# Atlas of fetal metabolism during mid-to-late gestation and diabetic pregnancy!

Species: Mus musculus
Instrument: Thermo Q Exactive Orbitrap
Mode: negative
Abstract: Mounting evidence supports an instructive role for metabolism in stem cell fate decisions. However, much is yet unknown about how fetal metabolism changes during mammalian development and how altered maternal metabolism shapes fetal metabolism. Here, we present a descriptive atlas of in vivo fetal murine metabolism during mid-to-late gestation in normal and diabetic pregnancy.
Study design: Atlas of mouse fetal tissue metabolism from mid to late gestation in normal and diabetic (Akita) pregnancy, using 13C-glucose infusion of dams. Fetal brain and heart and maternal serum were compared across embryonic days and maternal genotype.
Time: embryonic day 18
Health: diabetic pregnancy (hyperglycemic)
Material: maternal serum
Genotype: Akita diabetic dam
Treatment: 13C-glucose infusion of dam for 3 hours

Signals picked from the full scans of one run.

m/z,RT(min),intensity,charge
266.040,3.30,2.9e4,-
269.078,3.30,2.6e4,-
181.994,3.30,2.5e4,-
116.049,3.30,2.2e4,-
138.986,3.30,1.8e4,-
259.013,3.35,9.6e4,-
390.967,3.35,6.0e4,-
163.070,3.35,3.3e4,-
219.086,3.35,3.2e4,-
148.096,3.35,2.9e4,-
208.027,3.35,2.7e4,-
179.033,3.40,4.8e5,1
207.086,3.40,1.4e5,1
211.917,3.40,9.2e4,-
107.049,3.40,6.6e4,-
195.032,3.40,6.5e4,-
111.007,3.40,5.6e4,-
276.930,3.40,4.3e4,-
203.988,3.40,3.3e4,-
336.897,3.40,2.9e4,-
257.076,3.40,1.9e4,-
211.966,3.45,1.9e5,-
440.074,3.45,9.9e4,-
182.955,3.45,8.9e4,-
273.976,3.45,5.0e4,-
439.056,3.45,4.2e4,-
263.038,3.45,4.2e4,-
169.013,3.45,4.2e4,-
200.001,3.45,3.9e4,-
479.121,3.45,1.9e4,-
446.991,3.50,3.9e5,1
233.983,3.50,2.5e5,1
423.088,3.50,2.2e5,1
79.955,3.50,1.8e5,-
425.010,3.50,1.6e5,-
385.966,3.50,1.4e5,-
132.043,3.50,6.8e4,-
428.111,3.50,6.5e4,-
462.966,3.50,5.5e4,-
128.940,3.50,5.0e4,-
507.949,3.50,4.7e4,-
489.938,3.50,4.5e4,-
483.063,3.50,4.4e4,-
431.110,3.50,4.2e4,-
103.002,3.50,3.4e4,-
386.017,3.50,3.1e4,-
401.044,3.50,3.1e4,-
86.023,3.50,2.2e4,-
73.028,3.56,5.2e5,1
90.017,3.56,3.6e5,-
132.011,3.56,2.1e5,-
212.011,3.56,1.6e5,-
211.921,3.56,1.1e5,-
211.970,3.56,9.9e4,-
212.009,3.56,8.1e4,-
249.957,3.56,4.0e4,-
121.064,3.56,4.0e4,-
256.093,3.56,2.7e4,-
407.013,3.61,2.6e5,1
153.018,3.61,1.5e5,-
177.039,3.61,9.4e4,-
212.085,3.61,8.5e4,-
182.898,3.61,8.4e4,-
341.086,3.61,7.3e4,-
315.001,3.61,7.0e4,-
122.023,3.61,5.9e4,-
324.001,3.61,4.9e4,-
171.040,3.61,3.1e4,-
86.998,3.61,2.4e4,-
164.953,3.61,2.0e4,-
165.054,3.67,4.5e5,1
119.048,3.67,1.0e5,-
675.291,3.67,9.0e4,1
538.068,3.67,4.7e4,-
411.039,3.67,4.2e4,-
182.929,3.67,3.3e4,-
449.023,3.67,2.8e4,-
197.057,3.67,2.4e4,-
354.012,3.67,2.4e4,-
122.031,3.67,1.8e4,-
160.006,3.67,1.6e4,-
198.953,3.72,7.3e4,-
221.029,3.72,6.4e4,-
423.993,3.72,6.3e4,-
363.001,3.72,5.8e4,-
215.127,3.72,5.7e4,-
338.087,3.72,2.8e4,-
133.059,3.72,2.4e4,-
138.999,3.72,2.1e4,-
197.956,3.72,2.0e4,-
114.956,3.72,1.7e4,-
161.007,3.78,5.5e5,1
174.054,3.78,3.2e5,1
218.102,3.78,2.7e5,1
110.974,3.78,2.5e5,-
103.049,3.78,2.0e5,-
300.986,3.78,1.2e5,-
210.984,3.78,1.1e5,-
182.990,3.78,1.1e5,-
370.953,3.78,8.6e4,-
202.071,3.78,6.6e4,-
103.025,3.78,5.9e4,-
382.023,3.78,5.9e4,-
135.943,3.78,3.5e4,-
400.995,3.78,3.0e4,-
385.034,3.78,2.9e4,-
144.028,3.78,2.6e4,-
112.039,3.78,2.4e4,-
169.060,3.78,2.1e4,-
250.977,3.78,2.1e4,-
225.112,3.78,1.8e4,-
145.049,3.82,1.9e5,1
164.001,3.82,1.7e5,-
371.036,3.82,1.5e5,1
182.955,3.82,8.5e4,-
180.032,3.82,5.8e4,-
165.992,3.82,3.3e4,-
192.013,3.82,3.2e4,-
359.037,3.82,3.0e4,-
256.154,3.82,2.8e4,-
181.025,3.88,2.0e5,-
100.002,3.88,1.8e5,-
185.012,3.88,1.3e5,-
103.026,3.88,8.7e4,-
400.090,3.88,7.6e4,-
339.981,3.88,7.0e4,-
103.044,3.88,5.0e4,-
166.039,3.88,4.7e4,-
166.009,3.88,3.3e4,-
182.976,3.88,2.4e4,-
222.990,3.88,2.3e4,-
289.139,3.88,2.2e4,-
152.070,3.88,2.1e4,-
214.987,3.88,1.7e4,-
129.018,3.93,3.8e5,-
103.010,3.93,2.6e5,-
72.992,3.93,1.4e5,-
373.052,3.93,7.7e4,-
164.056,3.93,7.3e4,-
386.038,3.93,6.6e4,-
353.032,3.93,6.6e4,-
103.045,3.93,6.5e4,-
216.086,3.93,5.8e4,-
288.155,3.93,5.5e4,-
190.016,3.93,4.9e4,-
177.075,3.93,4.5e4,-
210.043,3.93,4.5e4,-
377.104,3.93,4.0e4,-
120.011,3.93,3.9e4,-
215.072,3.93,3.5e4,-
274.111,3.93,2.6e4,-
164.062,3.93,2.4e4,-
182.979,3.93,2.3e4,-
193.081,3.93,1.9e4,-
103.050,3.99,2.5e5,-
103.066,3.99,2.3e5,-
147.064,3.99,1.7e5,1
103.035,3.99,1.7e5,-
298.105,3.99,1.6e5,-
190.070,3.99,1.3e5,-
456.069,3.99,5.9e4,-
163.038,3.99,5.1e4,-
165.994,3.99,4.8e4,-
246.960,3.99,1.8e4,-
410.085,4.04,2.7e5,1
183.041,4.04,2.5e5,-
139.050,4.04,1.2e5,-
433.071,4.04,9.9e4,-
218.995,4.04,9.8e4,-
326.123,4.04,7.8e4,-
167.033,4.04,7.0e4,-
164.126,4.04,6.2e4,-
179.010,4.04,5.6e4,-
164.063,4.04,5.1e4,-
150.021,4.04,4.8e4,-
116.927,4.04,4.1e4,-
160.038,4.04,3.2e4,-
74.023,4.04,3.1e4,-
167.016,4.04,3.1e4,-
185.514,4.04,2.2e4,-
272.964,4.09,3.4e5,-
84.950,4.09,3.3e5,-
292.139,4.09,1.9e5,1
103.042,4.09,1.7e5,-
274.961,4.09,1.2e5,-
147.043,4.09,1.2e5,-
256.918,4.09,8.9e4,-
103.052,4.09,8.1e4,-
296.098,4.09,7.3e4,-
298.159,4.09,5.9e4,-
208.060,4.09,4.7e4,-
148.060,4.09,4.6e4,-
184.932,4.09,4.3e4,-
440.096,4.09,4.1e4,-
83.035,4.09,3.6e4,-
203.031,4.09,3.5e4,-
367.101,4.09,3.3e4,-
184.893,4.09,3.1e4,-
208.974,4.09,2.7e4,-
92.042,4.15,4.6e5,-
